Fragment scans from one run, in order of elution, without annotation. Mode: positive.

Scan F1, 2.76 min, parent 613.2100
strong (>30%): 555.095 531.178 359.056
medium (5-30%): 569.028 553.254 530.497 449.060 277.149
weak (<5%): 596.468 595.475 466.379 463.051 358.140 269.171

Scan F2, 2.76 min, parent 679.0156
strong (>30%): 268.999 186.996
medium (5-30%): 104.992

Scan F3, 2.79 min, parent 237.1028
strong (>30%): 194.075
medium (5-30%): 220.041
weak (<5%): 209.028 208.038

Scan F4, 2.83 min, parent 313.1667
strong (>30%): 281.102
medium (5-30%): 295.242 269.084 255.251 239.239 233.289 230.999 227.046 211.095 183.162 181.144 137.001 130.086 97.122

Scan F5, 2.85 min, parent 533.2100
strong (>30%): 279.101 278.099 277.095
weak (<5%): 191.068 128.954

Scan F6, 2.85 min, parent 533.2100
strong (>30%): 279.029 278.065 277.094

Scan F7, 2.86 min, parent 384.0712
strong (>30%): 305.140 283.124
medium (5-30%): 124.030

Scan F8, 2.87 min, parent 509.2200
strong (>30%): 427.129 255.125 237.122
medium (5-30%): 491.146 477.313 451.273 449.265 421.100 379.197 344.948 277.149 265.142 254.265 251.149

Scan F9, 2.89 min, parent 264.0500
strong (>30%): 184.082
medium (5-30%): 245.972 205.974 204.050 167.063 149.023 124.070 95.027
weak (<5%): 107.029

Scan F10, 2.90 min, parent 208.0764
strong (>30%): 180.158 166.111
medium (5-30%): 190.128 146.166 126.099 122.111 99.118 58.069
weak (<5%): 191.156 177.910 150.179 128.000 108.018 84.085

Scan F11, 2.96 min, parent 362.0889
strong (>30%): 265.048 207.041
medium (5-30%): 282.096 266.093

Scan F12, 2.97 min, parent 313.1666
strong (>30%): 295.074 281.120
medium (5-30%): 296.240 280.279 255.255 253.291 239.086 237.133 225.184 183.099 181.080
weak (<5%): 267.236 251.195 125.121

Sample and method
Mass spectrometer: LTQ Velos ETD
Run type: pooled QC
Method: LC-MS/MS lipidomics, positive mode
Project: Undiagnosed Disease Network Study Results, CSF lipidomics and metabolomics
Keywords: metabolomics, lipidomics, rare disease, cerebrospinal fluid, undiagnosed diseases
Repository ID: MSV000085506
